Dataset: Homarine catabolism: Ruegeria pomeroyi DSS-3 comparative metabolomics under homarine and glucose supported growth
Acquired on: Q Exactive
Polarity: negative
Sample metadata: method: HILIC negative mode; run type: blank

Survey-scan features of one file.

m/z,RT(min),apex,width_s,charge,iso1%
107.0113,24.68,9.3e4,45,-,-
258.0994,24.68,7.7e4,6,-,-
278.0893,24.68,7.1e4,16,-,-
82.9597,24.68,6.2e4,7,-,-
226.7914,24.68,5.7e4,9,-,-
165.0408,24.70,3.5e5,83,-,-
171.0403,24.70,2.1e5,50,-,-
178.0250,24.70,1.4e5,50,-,-
173.0559,24.70,1.2e5,8,-,-
165.0490,24.70,1.1e5,57,-,-
140.0536,24.70,9.7e4,18,-,-
175.0253,24.70,9.6e4,52,-,-
124.0267,24.70,9.1e4,28,-,-
152.0820,24.70,8.4e4,20,-,-
276.0739,24.70,7.8e4,5,-,-
157.0114,24.70,7.8e4,15,-,-
172.0355,24.70,7.4e4,12,-,-
69.0098,24.70,7.0e4,9,-,-
61.0259,24.70,5.4e4,5,-,-
118.0498,24.70,5.4e4,14,-,-
134.0237,24.70,5.1e4,12,-,-
185.0562,24.71,1.3e5,11,-,-
120.0272,24.71,1.1e5,64,-,-
139.0252,24.71,8.2e4,8,-,-
135.0427,24.71,8.0e4,7,-,-
195.0406,24.71,7.2e4,9,-,-
263.0786,24.71,6.5e4,11,-,-
84.0206,24.73,1.2e5,75,-,-
225.0624,24.73,1.2e5,53,-,-
203.0932,24.73,8.4e4,17,-,-
205.0362,24.73,7.3e4,9,-,-
90.0184,24.74,1.8e5,50,-,-
157.0609,24.74,1.8e5,62,-,-
80.0242,24.74,1.3e5,21,-,-
114.0378,24.74,1.2e5,15,-,-
142.0329,24.74,7.2e4,5,-,-
249.0626,24.74,6.8e4,5,-,-
89.0132,24.76,3.1e5,51,-,-
185.0461,24.76,1.7e5,10,-,-
147.0554,24.76,1.5e5,45,-,-
140.9645,24.76,1.1e5,30,-,-
120.0318,24.76,8.9e4,13,-,-
84.0442,24.76,8.2e4,29,-,-
228.0695,24.76,6.6e4,18,-,-
248.0787,24.77,1.3e5,86,-,-
64.0180,24.77,1.1e5,39,-,-
151.0378,24.77,9.3e4,19,-,-
152.0092,24.77,7.9e4,17,-,-
112.0504,24.79,2.3e5,65,-,-
211.0831,24.79,1.1e5,45,-,-
126.0661,24.79,1.0e5,93,-,-
167.0646,24.79,1.0e5,16,-,-
224.0673,24.79,8.8e4,45,-,-
226.0830,24.79,7.8e4,7,-,-
222.0516,24.79,7.4e4,18,-,-
121.0283,24.81,1.5e5,7,-,-
237.0626,24.81,1.4e5,40,-,-
98.0428,24.81,1.1e5,67,-,-
146.0542,24.81,1.0e5,31,-,-
214.0816,24.81,9.7e4,6,-,-
184.0620,24.81,9.3e4,34,-,-
197.0562,24.81,8.7e4,12,-,-
161.0824,24.81,8.0e4,14,-,-
171.1382,24.81,7.6e4,6,-,-
154.0136,24.81,7.4e4,15,-,-
172.9762,24.81,6.9e4,9,-,-
211.0467,24.81,6.4e4,11,-,-
122.0712,24.81,5.5e4,10,-,-
142.0611,24.82,1.8e5,21,-,-
184.0720,24.82,1.8e5,34,-,-
138.0186,24.82,1.7e5,87,-,-
193.0361,24.82,1.1e5,17,-,-
192.0521,24.82,8.4e4,21,-,-
125.0538,24.82,7.6e4,35,-,-
222.0629,24.82,7.5e4,29,-,-
223.0469,24.82,7.2e4,5,-,-
75.0268,24.82,7.1e4,29,-,-
203.0568,24.84,3.1e5,87,-,-
132.0192,24.84,2.9e5,32,-,-
209.0675,24.84,2.5e5,75,-,-
137.0539,24.84,2.4e5,75,-,-
167.0565,24.84,2.4e5,76,-,-
94.0398,24.84,2.1e5,19,-,-
123.0299,24.84,2.1e5,6,-,-
210.0516,24.84,1.5e5,19,-,-
61.0162,24.84,1.5e5,5,-,-
138.0379,24.84,1.4e5,73,-,-
153.0489,24.84,1.1e5,13,-,-
194.0677,24.84,1.0e5,22,-,-
201.0411,24.84,9.8e4,29,-,-
226.7947,24.84,8.6e4,7,-,-
231.0884,24.84,7.8e4,21,-,-
213.0624,24.84,6.6e4,12,-,-
135.0553,24.85,3.3e5,19,-,-
99.0075,24.85,1.7e5,34,-,-
162.0411,24.85,1.0e5,28,-,-
178.0727,24.85,7.1e4,13,-,-
216.0523,24.85,7.0e4,29,-,-
136.0142,24.87,2.7e5,53,-,-
122.0236,24.87,2.3e5,83,-,-
131.0451,24.87,1.8e5,33,-,-
73.0395,24.87,9.5e4,19,-,-
111.0281,24.87,7.5e4,9,-,-
99.0268,24.88,2.4e5,66,-,-
106.0160,24.88,1.8e5,12,-,-
61.0016,24.88,1.5e5,5,-,-
153.0408,24.88,1.5e5,31,-,-
125.0457,24.88,9.1e4,12,-,-
266.0895,24.88,6.6e4,16,-,-
247.0837,24.88,6.4e4,14,-,-
82.0479,24.88,5.2e4,6,-,-
117.0196,24.90,1.7e5,10,-,-
198.0514,24.90,1.7e5,50,-,-
109.0144,24.90,1.7e5,31,-,-
176.0822,24.90,8.3e4,12,-,-
77.0132,24.91,1.2e5,20,-,-
245.0791,24.91,7.0e4,11,-,-
156.0405,24.93,3.5e5,75,-,-
124.0141,24.93,3.3e5,46,-,-
112.0140,24.93,2.9e5,53,-,-
123.0300,24.93,2.5e5,6,-,-
190.0615,24.93,2.4e5,86,-,-
192.0408,24.93,2.3e5,22,-,-
166.0249,24.93,2.2e5,65,-,-
89.0232,24.93,2.0e5,26,-,-
195.0517,24.93,2.0e5,83,-,-
179.0454,24.93,1.4e5,18,-,-
124.0029,24.93,1.3e5,53,-,-
234.0994,24.93,9.6e4,13,-,-
149.0824,24.93,7.4e4,5,-,-
127.0389,24.93,7.0e4,11,-,-
163.0698,24.93,6.6e4,7,-,-
282.0840,24.93,6.1e4,6,-,-
229.0837,24.93,5.9e4,4,-,-
154.0248,24.94,2.8e5,65,-,-
144.0292,24.94,2.7e5,54,-,-
121.0032,24.94,2.2e5,52,-,-
183.0404,24.94,1.8e5,48,-,-
140.0343,24.94,1.7e5,42,-,-
143.0353,24.94,1.1e5,15,-,-
162.0777,24.94,7.7e4,15,-,-
180.9574,24.94,6.6e4,5,-,-
